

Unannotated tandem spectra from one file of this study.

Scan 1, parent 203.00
{(153.0000 100), (95.0000 61), (56.0000 46)}
